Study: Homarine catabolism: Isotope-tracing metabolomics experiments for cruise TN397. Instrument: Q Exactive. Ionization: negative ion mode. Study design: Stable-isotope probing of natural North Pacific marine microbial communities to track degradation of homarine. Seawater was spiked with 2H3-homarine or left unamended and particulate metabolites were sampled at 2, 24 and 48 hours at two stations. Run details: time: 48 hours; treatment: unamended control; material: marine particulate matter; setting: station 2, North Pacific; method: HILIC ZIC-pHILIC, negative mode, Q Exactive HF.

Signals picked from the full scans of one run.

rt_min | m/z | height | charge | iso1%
3.32 | 213.0738 | 1.2e5 | - | -
3.32 | 169.0513 | 5.7e4 | - | -
3.34 | 173.0455 | 1.4e5 | - | -
3.34 | 123.0190 | 6.7e4 | - | -
3.34 | 239.1063 | 5.1e4 | - | -
3.34 | 191.0566 | 4.8e4 | - | -
3.35 | 89.0134 | 2.6e5 | - | -
3.35 | 137.0347 | 1.5e5 | - | -
3.35 | 183.0671 | 1.1e5 | - | -
3.35 | 213.0891 | 1.0e5 | - | -
3.35 | 78.9177 | 6.6e4 | - | -
3.35 | 221.0930 | 5.6e4 | - | -
3.35 | 151.0505 | 4.6e4 | - | -
3.35 | 249.9926 | 4.5e4 | - | -
3.35 | 243.0998 | 4.3e4 | - | -
3.35 | 178.0729 | 4.2e4 | - | -
3.37 | 217.1193 | 2.1e5 | - | -
3.37 | 94.0400 | 1.2e5 | - | -
3.37 | 336.3278 | 8.8e4 | - | -
3.37 | 80.0242 | 7.4e4 | - | -
3.37 | 210.0784 | 7.3e4 | - | -
3.37 | 473.2829 | 6.3e4 | - | -
3.37 | 199.0735 | 5.5e4 | - | -
3.38 | 122.0349 | 4.0e5 | - | -
3.38 | 256.2364 | 1.4e5 | - | -
3.38 | 93.0447 | 1.0e5 | - | -
3.38 | 170.9963 | 7.6e4 | - | -
3.38 | 203.0933 | 6.3e4 | - | -
3.38 | 119.0354 | 5.8e4 | - | -
3.38 | 222.9699 | 5.5e4 | - | -
3.38 | 187.0734 | 5.2e4 | - | -
3.38 | 176.0572 | 4.6e4 | - | -
3.40 | 174.0666 | 1.0e5 | - | -
3.40 | 188.0573 | 7.2e4 | - | -
3.40 | 228.0889 | 5.6e4 | - | -
3.40 | 108.0444 | 5.3e4 | - | -
3.41 | 239.1128 | 4.2e4 | - | -
3.43 | 91.0389 | 6.7e4 | - | -
3.43 | 227.2017 | 5.6e4 | - | -
3.44 | 192.9128 | 8.0e4 | - | -
3.44 | 109.9410 | 4.7e4 | - | -
3.49 | 61.1152 | 3.0e5 | - | -
3.49 | 293.1764 | 1.1e5 | - | -
3.49 | 88.0393 | 4.8e4 | - | -
3.52 | 244.9407 | 8.9e4 | - | -
3.52 | 125.0710 | 5.8e4 | - | -
3.52 | 239.1062 | 5.2e4 | - | -
3.53 | 85.0283 | 3.1e5 | - | -
3.53 | 160.9718 | 7.6e4 | - | -
3.53 | 156.0559 | 7.3e4 | - | -
3.55 | 61.0359 | 1.3e5 | - | -
3.55 | 63.9994 | 1.2e5 | - | -
3.56 | 199.1700 | 8.1e4 | - | -
3.56 | 222.9585 | 7.0e4 | - | -
3.56 | 228.0698 | 6.7e4 | - | -
3.56 | 93.0276 | 6.6e4 | - | -
3.58 | 76.9868 | 4.0e5 | - | -
3.58 | 117.0195 | 1.1e5 | - | -
3.58 | 73.0158 | 1.1e5 | - | -
3.58 | 322.0639 | 7.5e4 | - | -
3.58 | 128.0344 | 6.3e4 | - | -
3.59 | 65.9974 | 3.1e5 | - | -
3.59 | 67.0289 | 2.7e5 | - | -
3.59 | 249.9703 | 2.1e5 | - | -
3.59 | 110.9129 | 1.9e5 | - | -
3.59 | 111.0355 | 1.1e5 | - | -
3.61 | 112.0506 | 1.1e5 | - | -
3.61 | 139.0504 | 9.6e4 | - | -
3.61 | 88.0393 | 9.3e4 | - | -
3.61 | 176.0824 | 9.2e4 | - | -
3.61 | 149.0825 | 8.3e4 | - | -
3.61 | 150.0301 | 8.0e4 | - | -
3.61 | 143.0355 | 7.7e4 | - | -
3.61 | 121.0590 | 6.9e4 | - | -
3.61 | 187.0733 | 5.7e4 | - | -
3.61 | 205.0722 | 5.0e4 | - | -
3.63 | 258.1461 | 9.4e4 | - | -
3.63 | 134.8937 | 9.3e4 | - | -
3.63 | 131.0434 | 7.0e4 | - | -
3.64 | 451.0486 | 8.2e4 | - | -
3.66 | 82.9530 | 4.1e5 | - | -
3.66 | 203.0932 | 1.2e5 | - | -
3.66 | 122.0714 | 1.0e5 | - | -
3.66 | 115.0291 | 9.4e4 | - | -
3.66 | 178.0266 | 5.2e4 | - | -
3.67 | 84.9500 | 1.5e5 | - | -
3.67 | 143.0705 | 7.3e4 | - | -
3.72 | 101.0345 | 6.9e4 | - | -
3.72 | 169.0512 | 6.2e4 | - | -
3.72 | 239.1400 | 5.8e4 | - | -
3.73 | 228.0697 | 5.2e4 | - | -
3.75 | 155.0012 | 8.4e4 | - | -
3.75 | 114.9352 | 8.3e4 | - | -
3.76 | 87.0076 | 3.2e5 | - | -
3.76 | 103.0390 | 2.5e5 | - | -
3.76 | 239.1132 | 4.3e4 | - | -
3.78 | 201.0890 | 8.4e4 | - | -
3.78 | 99.0553 | 6.8e4 | - | -
3.78 | 115.0058 | 5.3e4 | - | -
3.78 | 205.0721 | 4.9e4 | - | -
3.79 | 170.9963 | 6.4e4 | - | -
3.82 | 174.0667 | 7.7e4 | - | -
3.82 | 110.0713 | 5.9e4 | - | -
3.82 | 88.0393 | 5.3e4 | - | -
3.82 | 176.0936 | 4.4e4 | - | -
3.82 | 108.0323 | 4.4e4 | - | -
3.82 | 97.0284 | 3.8e4 | - | -
3.84 | 115.0390 | 3.3e5 | - | -
3.85 | 248.7660 | 6.2e4 | - | -
3.85 | 116.0343 | 6.0e4 | - | -
3.85 | 125.0711 | 5.9e4 | - | -
3.85 | 218.1045 | 5.8e4 | - | -
3.85 | 251.1046 | 5.2e4 | - | -
3.85 | 116.9334 | 4.5e4 | - | -
3.87 | 336.3276 | 7.1e4 | - | -
3.89 | 83.0433 | 7.8e4 | - | -
3.89 | 151.0506 | 6.2e4 | - | -
3.89 | 223.0737 | 4.8e4 | - | -
3.89 | 93.0192 | 4.3e4 | - | -
3.90 | 187.0733 | 6.4e4 | - | -
3.90 | 68.0243 | 5.7e4 | - | -
3.90 | 222.9697 | 5.1e4 | - | -
3.90 | 128.0344 | 5.0e4 | - | -
3.92 | 215.0932 | 6.6e4 | - | -
3.92 | 193.0727 | 4.7e4 | - | -
3.93 | 134.0462 | 1.8e5 | - | -
3.93 | 61.0270 | 9.7e4 | - | -
3.93 | 61.0368 | 8.7e4 | - | -
3.93 | 211.0972 | 6.6e4 | - | -
3.93 | 158.0351 | 4.9e4 | - | -
3.95 | 84.0192 | 2.5e5 | - | -
3.95 | 207.0659 | 2.5e5 | - | -
3.95 | 84.0273 | 1.4e5 | - | -
3.95 | 112.0394 | 1.2e5 | - | -
3.95 | 179.0568 | 1.1e5 | - | -
3.95 | 154.0614 | 1.1e5 | - | -
3.95 | 87.0188 | 9.0e4 | - | -
3.95 | 188.0573 | 8.5e4 | - | -
3.95 | 100.0029 | 8.5e4 | - | -
3.95 | 111.0077 | 6.8e4 | - | -
3.95 | 141.0661 | 6.7e4 | - | -
3.95 | 80.0242 | 6.3e4 | - | -
3.95 | 117.0911 | 6.2e4 | - | -
3.95 | 122.0543 | 5.9e4 | - | -
3.95 | 126.0299 | 5.8e4 | - | -
3.95 | 123.0303 | 5.3e4 | - | -
3.95 | 219.0880 | 5.3e4 | - | -
3.95 | 220.0837 | 5.1e4 | - | -
3.95 | 126.0662 | 4.9e4 | - | -
3.95 | 163.0757 | 4.6e4 | - | -
3.95 | 115.0026 | 4.2e4 | - | -
3.95 | 99.0553 | 4.1e4 | - | -
3.96 | 152.0379 | 3.6e5 | - | -
3.96 | 117.0448 | 7.3e4 | - | -
3.96 | 176.0573 | 6.4e4 | - | -
3.96 | 91.0389 | 5.9e4 | - | -
3.96 | 243.0997 | 5.6e4 | - | -
3.96 | 228.0891 | 5.4e4 | - | -
3.96 | 164.0652 | 5.3e4 | - | -
3.96 | 113.0597 | 4.1e4 | - | -
3.98 | 117.0193 | 1.0e5 | - | -
3.98 | 113.0233 | 5.6e4 | - | -
3.98 | 103.0291 | 4.8e4 | - | -
3.99 | 96.0444 | 6.8e4 | - | -
4.01 | 133.0398 | 1.6e5 | - | -
4.01 | 123.0190 | 7.1e4 | - | -
4.01 | 61.0042 | 6.1e4 | - | -
4.01 | 79.9562 | 5.4e4 | - | -
4.02 | 115.0503 | 7.0e4 | - | -
4.02 | 224.0940 | 5.6e4 | - | -
4.02 | 143.0705 | 4.0e4 | - | -
4.02 | 179.0933 | 3.9e4 | - | -
4.04 | 61.0013 | 3.8e5 | - | -
4.04 | 97.0032 | 4.1e4 | - | -
4.07 | 124.0587 | 5.1e4 | - | -
4.08 | 76.9869 | 3.8e5 | - | -
4.08 | 134.0589 | 8.5e4 | - | -
4.08 | 237.0892 | 5.5e4 | - | -
4.08 | 230.1047 | 5.4e4 | - | -
4.08 | 172.0703 | 4.8e4 | - | -
4.08 | 222.9698 | 4.7e4 | - | -
4.08 | 473.2827 | 4.4e4 | - | -
4.10 | 61.0174 | 3.6e5 | - | -
4.10 | 93.0083 | 3.4e5 | - | -
4.10 | 144.0558 | 3.3e5 | - | -
4.10 | 175.0619 | 2.5e5 | - | -
4.10 | 187.0620 | 1.8e5 | - | -
4.10 | 165.0775 | 1.4e5 | - | -
4.10 | 213.0890 | 1.2e5 | - | -
4.10 | 183.0671 | 1.1e5 | - | -
4.10 | 146.0545 | 1.1e5 | - | -
4.10 | 117.0197 | 9.7e4 | - | -
4.10 | 119.0354 | 8.1e4 | - | -
4.10 | 150.0301 | 8.0e4 | - | -
4.10 | 176.0824 | 7.5e4 | - | -
4.10 | 196.0624 | 7.3e4 | - | -
4.10 | 108.0444 | 7.2e4 | - | -
4.10 | 228.0888 | 5.8e4 | - | -
4.10 | 178.0615 | 5.8e4 | - | -
4.10 | 218.1045 | 5.8e4 | - | -
4.10 | 103.0291 | 5.7e4 | - | -
4.10 | 96.0192 | 5.3e4 | - | -
4.10 | 132.0387 | 4.7e4 | - | -
4.10 | 170.0466 | 4.3e4 | - | -
4.12 | 115.0058 | 5.1e4 | - | -
4.12 | 249.9926 | 4.1e4 | - | -
4.13 | 255.0998 | 5.0e4 | - | -
4.13 | 116.9335 | 4.4e4 | - | -
4.13 | 147.0556 | 4.3e4 | - | -
4.13 | 113.0234 | 4.2e4 | - | -
4.15 | 239.1128 | 5.2e4 | - | -
4.15 | 109.9410 | 5.2e4 | - | -
4.15 | 227.1048 | 4.7e4 | - | -
4.16 | 135.9701 | 9.7e4 | - | -
4.16 | 238.1276 | 7.5e4 | - | -
4.16 | 112.9845 | 4.7e4 | - | -
4.16 | 107.0491 | 4.2e4 | - | -
4.18 | 137.0459 | 8.4e4 | - | -
4.19 | 61.0361 | 1.2e5 | - | -
4.22 | 117.0193 | 5.8e4 | - | -
4.22 | 311.1690 | 5.1e4 | - | -
4.24 | 73.0158 | 1.5e5 | - | -
4.24 | 213.0739 | 9.5e4 | - | -
4.24 | 155.0355 | 8.2e4 | - | -
4.24 | 68.0242 | 4.8e4 | - | -
4.25 | 116.0343 | 4.2e4 | - | -
4.27 | 80.0243 | 7.8e4 | - | -
4.27 | 258.1463 | 5.4e4 | - | -
4.30 | 115.0754 | 2.4e5 | - | -
4.30 | 129.0184 | 1.7e5 | - | -
4.30 | 119.0354 | 7.3e4 | - | -
4.30 | 191.0568 | 7.0e4 | - | -
4.30 | 137.0711 | 6.6e4 | - | -
4.30 | 134.0544 | 6.0e4 | - | -
4.30 | 114.0551 | 4.9e4 | - | -
4.30 | 221.1543 | 4.8e4 | - | -
4.30 | 123.8979 | 4.2e4 | - | -
4.30 | 164.0652 | 3.8e4 | - | -
4.31 | 61.0269 | 1.2e5 | - | -
4.31 | 172.9573 | 1.2e5 | - | -
4.31 | 293.1764 | 7.3e4 | - | -
4.31 | 159.0303 | 4.5e4 | - | -
4.31 | 112.0141 | 4.3e4 | - | -
4.31 | 99.0441 | 4.2e4 | - | -
4.34 | 61.0024 | 1.8e5 | - | -
4.34 | 79.0290 | 1.0e5 | - | -
4.34 | 61.0430 | 6.4e4 | - | -
4.34 | 83.0433 | 6.4e4 | - | -
4.34 | 78.9177 | 6.0e4 | - | -
4.34 | 176.0571 | 5.8e4 | - | -
4.34 | 110.0713 | 4.8e4 | - | -
4.34 | 187.0815 | 3.9e4 | - | -
4.36 | 164.0459 | 7.6e4 | - | -
4.36 | 218.1046 | 4.7e4 | - | -
4.37 | 197.0830 | 5.1e4 | - | -
4.39 | 244.1305 | 1.2e5 | - | -
4.40 | 61.0175 | 3.3e5 | - | -
4.40 | 199.1701 | 6.0e4 | - | -
4.42 | 115.0291 | 1.0e5 | - | -
4.42 | 121.0591 | 7.5e4 | - | -
4.42 | 211.0735 | 6.5e4 | - | -
4.43 | 108.0556 | 2.9e5 | - | -
4.43 | 198.0782 | 2.0e5 | - | -
4.43 | 115.0059 | 6.0e4 | - | -
4.43 | 151.0505 | 6.0e4 | - | -
4.43 | 139.9372 | 5.6e4 | - | -
4.43 | 200.0574 | 4.6e4 | - | -
4.43 | 132.0387 | 4.5e4 | - | -
4.45 | 61.0044 | 6.6e4 | - | -
4.45 | 176.0935 | 6.0e4 | - | -
4.46 | 188.9050 | 7.6e4 | - | -
4.46 | 316.7395 | 6.8e4 | - | -
4.46 | 239.1062 | 6.4e4 | - | -
4.48 | 235.9535 | 6.8e4 | - | -
4.48 | 251.1045 | 5.8e4 | - | -
4.49 | 61.9780 | 9.6e4 | - | -
4.49 | 61.0368 | 7.9e4 | - | -
4.49 | 203.0933 | 4.8e4 | - | -
4.51 | 170.9963 | 4.6e4 | - | -
4.52 | 91.0389 | 6.2e4 | - | -
4.52 | 222.0629 | 6.0e4 | - | -
4.52 | 203.1036 | 4.5e4 | - | -
4.54 | 209.9488 | 2.5e5 | - | -
4.54 | 62.9842 | 2.3e5 | - | -
4.57 | 273.0767 | 1.1e5 | - | -
4.57 | 154.0614 | 5.6e4 | - | -
4.57 | 95.9750 | 5.5e4 | - | -
4.59 | 146.9651 | 1.9e5 | - | -
4.59 | 61.9613 | 1.5e5 | - | -
4.59 | 117.0911 | 5.6e4 | - | -
4.59 | 151.0505 | 5.2e4 | - | -
4.60 | 62.0125 | 1.7e5 | - | -
4.60 | 61.9782 | 1.1e5 | - | -
4.60 | 187.0733 | 7.3e4 | - | -
4.62 | 63.9914 | 3.9e5 | - | -
4.62 | 172.0622 | 2.9e5 | - | -
4.62 | 116.0244 | 2.4e5 | - | -
4.62 | 198.0782 | 2.3e5 | - | -
4.62 | 158.0465 | 1.5e5 | - | -
4.62 | 143.0354 | 1.1e5 | - | -
4.62 | 199.0734 | 8.6e4 | - | -
4.62 | 241.0846 | 7.8e4 | - | -
4.62 | 203.1035 | 6.4e4 | - | -
4.63 | 175.0619 | 3.1e5 | - | -
4.63 | 108.0556 | 3.0e5 | - | -
4.63 | 61.0361 | 1.8e5 | - | -
4.63 | 133.0398 | 1.7e5 | - | -
4.63 | 120.0193 | 1.4e5 | - | -
4.63 | 204.0887 | 1.1e5 | - | -
4.63 | 117.0193 | 1.1e5 | - | -
4.63 | 150.0301 | 7.6e4 | - | -
4.63 | 227.1049 | 7.6e4 | - | -
4.63 | 110.0713 | 7.4e4 | - | -
4.63 | 158.0352 | 7.1e4 | - | -
4.63 | 123.8984 | 6.7e4 | - | -
4.63 | 243.0999 | 6.4e4 | - | -
4.63 | 178.0616 | 4.2e4 | - | -
4.65 | 134.0461 | 2.0e5 | - | -
4.65 | 61.9981 | 1.3e5 | - | -
4.65 | 61.0271 | 1.1e5 | - | -
4.65 | 129.0449 | 5.5e4 | - | -
4.66 | 211.0734 | 6.5e4 | - | -
4.66 | 227.2016 | 4.0e4 | - | -
4.68 | 94.0035 | 8.3e4 | - | -
4.68 | 121.0591 | 7.9e4 | - | -
4.68 | 200.0574 | 7.9e4 | - | -
4.68 | 99.0553 | 6.4e4 | - | -
4.69 | 213.0892 | 1.5e5 | - | -
4.69 | 148.0620 | 1.4e5 | - | -
4.69 | 196.0625 | 8.8e4 | - | -
4.69 | 116.9334 | 6.8e4 | - | -
4.69 | 189.0889 | 6.0e4 | - | -
4.69 | 97.0509 | 5.5e4 | - | -
4.71 | 146.0352 | 1.8e5 | - | -
4.71 | 115.0502 | 1.0e5 | - | -
4.71 | 166.0615 | 9.1e4 | - | -
4.71 | 155.0354 | 8.4e4 | - | -
4.71 | 119.0479 | 6.9e4 | - | -
4.71 | 218.1047 | 5.3e4 | - | -
4.72 | 93.0276 | 7.8e4 | - | -
4.74 | 179.0568 | 7.1e4 | - | -
4.74 | 164.0458 | 6.6e4 | - | -
4.74 | 248.7671 | 6.1e4 | - | -
4.74 | 176.0935 | 4.0e4 | - | -
4.75 | 123.0666 | 2.0e5 | - | -
4.75 | 94.0287 | 1.6e5 | - | -
4.75 | 92.0324 | 1.3e5 | - | -
4.75 | 137.0460 | 1.1e5 | - | -
4.75 | 61.9981 | 1.1e5 | - | -
4.75 | 201.0778 | 9.7e4 | - | -
4.75 | 114.9352 | 9.3e4 | - | -
4.75 | 146.0464 | 9.0e4 | - | -
4.75 | 239.1059 | 8.8e4 | - | -
4.75 | 176.0572 | 8.1e4 | - | -
4.75 | 97.0032 | 5.1e4 | - | -
4.75 | 159.0303 | 4.6e4 | - | -
4.75 | 178.0727 | 4.0e4 | - | -
4.77 | 72.0160 | 2.3e5 | - | -
4.77 | 137.0540 | 5.8e4 | - | -
4.80 | 214.0805 | 1.4e5 | - | -
4.80 | 93.0196 | 1.2e5 | - | -
4.80 | 154.0866 | 1.2e5 | - | -
4.80 | 68.0243 | 1.1e5 | - | -
4.80 | 82.9598 | 7.7e4 | - | -
4.81 | 112.9982 | 2.0e5 | - | -
4.81 | 169.0513 | 8.3e4 | - | -
4.81 | 96.0193 | 6.4e4 | - | -
4.81 | 96.0444 | 6.2e4 | - | -
4.81 | 128.0092 | 6.0e4 | - | -
4.83 | 210.0592 | 1.8e5 | - | -
4.83 | 61.0051 | 9.6e4 | - | -
4.83 | 80.9157 | 8.5e4 | - | -
4.83 | 128.0344 | 7.8e4 | - | -
4.83 | 88.0394 | 4.2e4 | - | -
4.84 | 121.0397 | 3.0e5 | - | -
4.84 | 189.0777 | 2.9e5 | - | -
4.84 | 134.0714 | 2.8e5 | - | -
4.84 | 135.0555 | 2.5e5 | - | -
4.84 | 119.0605 | 2.4e5 | - | -
4.84 | 162.0778 | 2.3e5 | - | -
4.84 | 158.0465 | 2.1e5 | - | -
4.84 | 190.0730 | 1.7e5 | - | -
4.84 | 137.0347 | 1.6e5 | - | -
4.84 | 119.0241 | 1.5e5 | - | -
4.84 | 213.0891 | 1.3e5 | - | -
4.84 | 122.0714 | 1.2e5 | - | -
4.84 | 79.0290 | 1.2e5 | - | -
4.84 | 117.0448 | 1.1e5 | - | -
4.84 | 149.0824 | 8.2e4 | - | -
4.84 | 189.0891 | 7.0e4 | - | -
4.84 | 205.0722 | 5.9e4 | - | -
4.84 | 243.0998 | 5.5e4 | - | -
4.86 | 98.0348 | 1.9e5 | - | -
4.86 | 140.0457 | 1.3e5 | - | -
4.86 | 164.0823 | 1.1e5 | - | -
4.86 | 137.0460 | 9.6e4 | - | -
4.86 | 110.0237 | 9.5e4 | - | -
4.86 | 112.0506 | 8.9e4 | - | -
4.86 | 80.0242 | 8.8e4 | - | -
4.86 | 100.0029 | 7.9e4 | - | -
